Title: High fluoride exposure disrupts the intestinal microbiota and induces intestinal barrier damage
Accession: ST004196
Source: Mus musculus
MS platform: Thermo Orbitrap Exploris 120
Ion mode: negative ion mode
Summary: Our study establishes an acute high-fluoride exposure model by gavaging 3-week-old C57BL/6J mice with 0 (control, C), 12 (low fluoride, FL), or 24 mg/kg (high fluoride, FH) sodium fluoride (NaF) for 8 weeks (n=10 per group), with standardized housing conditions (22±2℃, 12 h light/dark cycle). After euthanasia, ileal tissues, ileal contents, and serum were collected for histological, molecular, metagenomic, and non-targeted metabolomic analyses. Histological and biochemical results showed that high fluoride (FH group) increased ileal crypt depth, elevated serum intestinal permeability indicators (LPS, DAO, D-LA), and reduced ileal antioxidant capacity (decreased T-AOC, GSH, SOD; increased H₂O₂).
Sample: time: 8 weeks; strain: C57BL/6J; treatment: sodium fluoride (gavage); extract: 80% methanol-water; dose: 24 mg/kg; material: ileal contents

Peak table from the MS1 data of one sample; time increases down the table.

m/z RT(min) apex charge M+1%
194.103 0.60 2.6e6 - -
847.193 0.60 1.9e6 - -
343.943 0.60 1.4e6 - -
231.059 0.60 1.3e6 - -
221.999 0.60 1.1e6 - -
319.019 0.60 1.1e6 - -
346.029 0.60 1.0e6 - -
795.180 0.60 7.3e5 - -
281.086 0.60 6.1e5 - -
409.096 0.60 6.0e5 - -
471.075 0.60 5.9e5 - -
186.038 0.60 3.1e6 - -
272.086 0.60 2.3e6 - -
338.990 0.60 2.3e6 - -
360.045 0.60 2.0e6 - -
563.182 0.60 1.9e6 - -
245.075 0.60 1.7e6 - -
406.978 0.60 1.6e6 - -
273.112 0.60 1.6e6 - -
503.161 0.60 1.4e6 1 26
332.149 0.60 1.0e6 - -
313.113 0.60 9.4e5 - -
200.017 0.60 8.7e5 - -
242.075 0.60 7.3e5 - -
236.015 0.60 6.8e5 - -
469.119 0.60 5.6e5 - -
193.990 0.60 5.4e5 - -
237.987 0.60 5.3e5 - -
207.968 0.60 5.1e5 - -
496.177 0.60 5.0e5 - -
529.138 0.60 4.9e5 - -
417.999 0.61 3.1e6 - -
341.108 0.61 3.0e6 - -
858.215 0.61 3.0e6 1 37
487.177 0.61 2.9e6 1 15
279.026 0.61 2.9e6 - -
461.150 0.61 2.8e6 1 17
265.047 0.61 2.8e6 - -
460.166 0.61 2.8e6 1 18
665.213 0.61 2.6e6 1 28
446.150 0.61 2.2e6 - -
286.977 0.61 2.0e6 - -
811.282 0.61 2.0e6 - -
534.110 0.61 1.9e6 - -
873.271 0.61 1.5e6 1 39
334.125 0.61 1.5e6 - -
473.161 0.61 1.5e6 - -
321.084 0.61 1.3e6 - -
214.033 0.61 1.2e6 - -
373.175 0.61 1.2e6 - -
797.266 0.61 1.2e6 - -
439.054 0.61 1.1e6 - -
798.251 0.61 1.0e6 - -
269.087 0.61 9.7e5 - -
649.229 0.61 9.5e5 - -
79.025 0.61 9.0e5 - -
564.996 0.61 9.0e5 - -
315.024 0.61 8.1e5 - -
359.159 0.61 7.7e5 - -
389.130 0.61 7.1e5 - -
343.123 0.61 7.1e5 - -
302.135 0.61 6.9e5 - -
202.083 0.61 6.8e5 - -
770.255 0.61 6.7e5 - -
834.251 0.61 5.4e5 - -
279.076 0.61 4.9e5 - -
125.005 0.61 4.4e5 - -
865.251 0.61 4.0e5 - -
937.224 0.61 2.6e6 1 31
327.140 0.61 2.5e6 - -
642.191 0.61 2.1e6 - -
613.119 0.61 2.0e6 1 29
812.264 0.61 2.0e6 1 47
474.146 0.61 1.9e6 - -
396.018 0.61 1.5e6 - -
164.038 0.61 1.5e6 - -
313.124 0.61 1.4e6 - -
474.182 0.61 1.4e6 - -
543.015 0.61 1.2e6 - -
696.162 0.61 1.1e6 - -
366.107 0.61 9.3e5 - -
646.047 0.61 9.2e5 - -
501.192 0.61 9.1e5 - -
74.025 0.61 8.3e5 - -
738.133 0.61 7.7e5 - -
784.272 0.61 7.4e5 - -
143.035 0.61 7.4e5 - -
270.076 0.61 7.0e5 - -
694.236 0.61 6.8e5 - -
622.219 0.61 6.4e5 - -
423.132 0.61 6.3e5 - -
354.151 0.61 6.1e5 - -
154.018 0.61 5.7e5 - -
79.958 0.61 5.6e5 - -
608.202 0.61 5.3e5 - -
516.204 0.61 5.3e5 - -
635.213 0.61 5.0e5 - -
510.144 0.61 5.0e5 - -
840.308 0.61 4.6e5 - -
326.109 0.62 3.2e6 - -
521.033 0.62 2.4e6 - -
468.139 0.62 2.3e6 - -
119.035 0.62 1.6e6 - -
328.124 0.62 1.5e6 - -
175.072 0.62 1.4e6 - -
113.024 0.62 1.3e6 - -
602.149 0.62 1.2e6 - -
205.082 0.62 1.2e6 - -
87.804 0.62 1.2e6 - -
411.074 0.62 1.0e6 - -
364.091 0.62 8.7e5 - -
125.007 0.62 8.2e5 - -
71.014 0.62 7.9e5 - -
312.093 0.62 7.9e5 - -
665.174 0.62 7.3e5 - -
627.134 0.62 6.8e5 - -
438.128 0.62 6.1e5 - -
523.028 0.62 5.7e5 - -
355.123 0.62 4.5e5 - -
232.093 0.62 4.0e5 - -
775.171 0.62 2.6e6 1 52
502.177 0.62 2.2e6 - -
624.065 0.62 1.7e6 - -
374.036 0.62 1.5e6 - -
263.083 0.62 1.2e6 - -
716.152 0.62 1.2e6 - -
88.988 0.62 1.0e6 - -
929.304 0.62 9.7e5 - -
730.166 0.62 8.0e5 - -
212.062 0.62 6.1e5 - -
265.080 0.62 5.8e5 - -
749.079 0.62 5.4e5 - -
863.148 0.62 3.9e5 - -
275.053 0.63 2.1e6 - -
952.280 0.63 2.1e6 1 38
245.043 0.63 2.1e6 - -
650.213 0.63 2.0e6 1 30
183.963 0.63 1.9e6 - -
305.064 0.63 1.8e6 - -
848.186 0.63 1.7e6 1 31
767.251 0.63 1.6e6 - -
210.065 0.63 1.6e6 - -
524.081 0.63 1.4e6 - -
277.050 0.63 7.5e5 - -
841.165 0.63 7.2e5 - -
538.097 0.63 6.6e5 - -
277.069 0.63 6.0e5 - -
769.248 0.63 5.2e5 - -
385.102 0.63 3.7e5 - -
605.152 0.63 2.1e6 1 28
553.153 0.63 1.9e6 1 27
878.205 0.63 1.8e6 1 31
219.098 0.63 1.6e6 - -
357.103 0.63 1.5e6 - -
320.065 0.63 1.2e6 - -
636.198 0.63 1.2e6 - -
131.082 0.63 1.0e6 - -
900.185 0.63 9.1e5 - -
914.181 0.63 7.4e5 - -
856.289 0.63 7.2e5 - -
317.054 0.63 5.6e5 - -
358.092 0.63 5.0e5 - -
83.688 0.63 4.3e5 - -
78.132 0.63 4.2e5 - -
202.968 0.63 3.7e5 - -
686.134 0.64 3.1e6 1 28
187.038 0.64 2.3e6 - -
233.077 0.64 1.4e6 - -
399.118 0.64 1.3e6 - -
77.911 0.64 1.2e6 - -
468.120 0.64 1.2e6 - -
970.290 0.64 1.2e6 - -
264.072 0.64 1.1e6 - -
213.017 0.64 8.7e5 - -
505.105 0.64 8.2e5 - -
895.269 0.64 8.1e5 - -
189.035 0.64 8.0e5 - -
307.061 0.64 7.4e5 - -
680.212 0.64 7.2e5 - -
733.216 0.64 6.9e5 - -
333.059 0.64 6.2e5 - -
318.049 0.64 5.6e5 - -
280.103 0.64 5.2e5 - -
407.095 0.64 5.2e5 - -
259.012 0.64 4.6e5 - -
247.040 0.64 4.5e5 - -
239.077 0.64 3.3e6 1 10
274.104 0.64 2.6e6 - -
881.253 0.64 2.5e6 1 31
164.836 0.64 2.1e6 - -
678.214 0.64 1.2e6 - -
136.863 0.64 8.3e5 - -
351.087 0.64 7.1e5 - -
542.084 0.64 2.4e6 1 23
392.086 0.64 2.4e6 - -
349.090 0.64 1.7e6 - -
231.045 0.64 1.6e6 - -
537.166 0.64 1.3e6 - -
670.208 0.64 1.1e6 - -
719.200 0.64 1.1e6 - -
175.047 0.64 8.8e5 - -
699.219 0.64 8.6e5 - -
829.151 0.64 8.6e5 - -
319.079 0.64 8.5e5 - -
507.150 0.64 8.2e5 - -
609.187 0.64 8.1e5 - -
130.062 0.64 7.9e5 - -
538.144 0.64 7.6e5 - -
556.100 0.64 5.8e5 - -
420.108 0.64 5.1e5 - -
375.068 0.64 4.4e5 - -
526.078 0.64 4.4e5 - -
167.836 0.64 4.2e5 - -
535.150 0.64 3.9e5 - -
378.106 0.65 2.6e6 - -
433.113 0.65 1.6e6 - -
247.058 0.65 1.5e6 - -
237.061 0.65 1.4e6 - -
327.093 0.65 1.1e6 - -
197.022 0.65 9.3e5 - -
771.240 0.65 8.8e5 - -
324.983 0.65 8.8e5 - -
721.200 0.65 7.1e5 1 59
516.159 0.65 7.0e5 - -
122.975 0.65 5.9e5 - -
303.048 0.65 4.9e5 - -
218.026 0.65 4.8e5 - -
174.045 0.65 4.4e5 - -
260.980 0.65 4.1e5 - -
669.206 0.65 3.7e5 - -
604.172 0.65 2.2e6 - -
418.111 0.65 2.1e6 - -
436.112 0.65 2.0e6 - -
135.030 0.65 1.8e6 - -
253.049 0.65 1.5e6 - -
344.074 0.65 1.1e6 - -
196.072 0.65 1.0e6 - -
418.095 0.65 8.6e5 - -
832.258 0.65 7.7e5 - -
213.984 0.65 6.5e5 - -
158.045 0.65 5.5e5 - -
140.986 0.65 5.2e5 - -
155.002 0.65 4.9e5 - -
508.154 0.65 4.5e5 - -
194.038 0.65 4.4e5 - -
564.066 0.65 4.1e5 - -
249.055 0.65 3.8e5 - -
575.012 0.65 3.8e5 - -
132.868 0.66 2.7e6 - -
293.081 0.66 2.3e6 1 17
866.191 0.66 2.1e6 1 50
124.991 0.66 1.7e6 - -
435.043 0.66 1.2e6 - -
200.967 0.66 1.2e6 - -
598.164 0.66 1.2e6 - -
193.013 0.66 1.1e6 - -
442.120 0.66 1.0e6 - -
218.066 0.66 1.0e6 - -
258.074 0.66 8.3e5 - -
258.982 0.66 8.1e5 - -
201.017 0.66 7.4e5 - -
371.119 0.66 7.1e5 - -
88.040 0.66 6.7e5 - -
509.075 0.66 5.9e5 - -
571.163 0.66 5.5e5 - -
317.109 0.66 5.1e5 - -
674.127 0.66 4.8e5 - -
449.059 0.66 4.3e5 - -
197.012 0.66 4.1e5 - -
182.012 0.66 3.6e5 - -
597.096 0.66 3.2e6 1 28
766.224 0.66 3.2e6 1 27
205.839 0.66 1.9e6 - -
82.972 0.66 1.7e6 - -
134.865 0.66 1.7e6 - -
152.002 0.66 1.4e6 - -
928.278 0.66 1.4e6 - -
77.911 0.66 1.4e6 - -
406.101 0.66 1.0e6 - -
671.180 0.66 9.6e5 - -
136.007 0.66 8.2e5 - -
202.035 0.66 7.7e5 - -
203.799 0.66 7.2e5 - -
276.119 0.66 6.4e5 - -
409.053 0.66 6.1e5 - -
345.096 0.66 5.7e5 - -
578.193 0.66 5.3e5 - -
613.070 0.66 5.1e5 - -
78.919 0.66 4.1e5 - -
373.135 0.66 4.0e5 - -
537.122 0.66 4.0e5 - -
601.092 0.66 3.8e5 - -
317.064 0.67 3.1e6 1 14
177.040 0.67 2.9e6 - -
361.090 0.67 8.4e5 - -
525.120 0.67 7.4e5 - -
209.833 0.67 7.3e5 - -
471.134 0.67 4.7e5 - -
726.118 0.67 4.6e5 - -
94.981 0.67 4.4e5 - -
138.970 0.67 4.4e5 - -
269.054 0.67 4.1e5 - -
759.148 0.67 1.8e6 1 27
605.194 0.67 1.8e6 - -
346.965 0.67 1.4e6 - -
320.015 0.67 9.6e5 - -
303.130 0.67 9.0e5 - -
215.103 0.67 7.2e5 - -
300.039 0.67 6.7e5 - -
359.119 0.67 4.7e5 - -
285.083 0.67 4.1e5 - -
319.114 0.67 4.0e5 - -
105.019 0.68 3.2e6 - -
278.054 0.68 2.9e6 - -
227.103 0.68 2.3e6 - -
459.137 0.68 1.6e6 - -
400.945 0.68 1.4e6 - -
280.051 0.68 1.2e6 - -
200.805 0.68 1.1e6 - -
325.033 0.68 5.9e5 - -
201.053 0.68 4.9e5 - -
479.117 0.68 3.9e5 - -
449.106 0.68 3.1e6 1 18
247.093 0.68 1.7e6 - -
603.176 0.68 1.0e6 - -
670.185 0.68 5.0e5 - -
196.028 0.68 4.8e5 - -
339.093 0.68 4.7e5 - -
619.172 0.68 3.6e5 - -
275.088 0.69 3.0e6 - -
581.148 0.69 3.0e6 1 18
713.191 0.69 1.6e6 1 37
260.088 0.69 1.4e6 - -
223.045 0.69 1.1e6 - -
845.233 0.69 9.6e5 1 41
259.059 0.69 9.2e5 - -
129.019 0.69 9.1e5 - -
166.018 0.69 7.6e5 - -
199.038 0.69 6.3e5 - -
192.992 0.69 5.7e5 - -
389.130 0.69 5.5e5 - -
419.141 0.69 5.1e5 - -
977.274 0.69 5.1e5 - -
314.100 0.69 4.5e5 - -
284.125 0.69 4.4e5 - -
743.201 0.69 4.4e5 - -
320.101 0.69 3.7e5 - -
194.996 0.69 3.7e5 - -
207.051 0.69 3.0e6 - -
292.035 0.69 2.8e6 - -
217.083 0.69 2.7e6 - -
193.071 0.69 2.6e6 - -
367.997 0.69 2.4e6 - -
231.098 0.69 2.0e6 - -
173.056 0.69 2.0e6 - -
245.114 0.69 1.9e6 - -
326.064 0.69 1.7e6 - -
217.119 0.69 1.6e6 - -
337.077 0.69 1.6e6 - -
281.054 0.69 1.2e6 - -
430.084 0.69 1.1e6 - -
192.033 0.69 9.4e5 - -
480.113 0.69 9.4e5 - -
172.061 0.69 9.3e5 - -
242.051 0.69 9.3e5 - -
205.035 0.69 9.2e5 - -
185.093 0.69 8.5e5 - -
242.078 0.69 8.5e5 - -
220.082 0.69 8.2e5 - -
311.098 0.69 7.9e5 - -
304.114 0.69 7.1e5 - -
250.039 0.69 7.1e5 - -
284.054 0.69 6.7e5 - -
411.090 0.69 6.7e5 - -
144.030 0.69 6.7e5 - -
248.077 0.69 6.6e5 - -
221.066 0.69 6.5e5 - -
833.241 0.69 6.2e5 - -
328.061 0.69 6.1e5 - -
180.981 0.69 6.0e5 - -
333.095 0.69 5.9e5 - -
229.083 0.69 5.9e5 - -
183.006 0.69 5.9e5 - -
332.109 0.69 5.7e5 - -
329.109 0.69 5.7e5 - -
228.062 0.69 5.7e5 - -
278.124 0.69 5.6e5 - -
283.051 0.69 5.4e5 - -
184.072 0.69 5.4e5 - -
185.056 0.69 5.4e5 - -
312.921 0.69 5.3e5 - -
245.125 0.69 4.9e5 - -
322.114 0.69 4.2e5 - -
318.094 0.69 4.0e5 - -
591.176 0.69 3.9e5 - -
419.095 0.69 3.8e5 - -
318.130 0.69 3.6e5 - -
266.089 0.70 2.3e6 - -
204.087 0.70 2.1e6 - -
251.077 0.70 1.7e6 - -
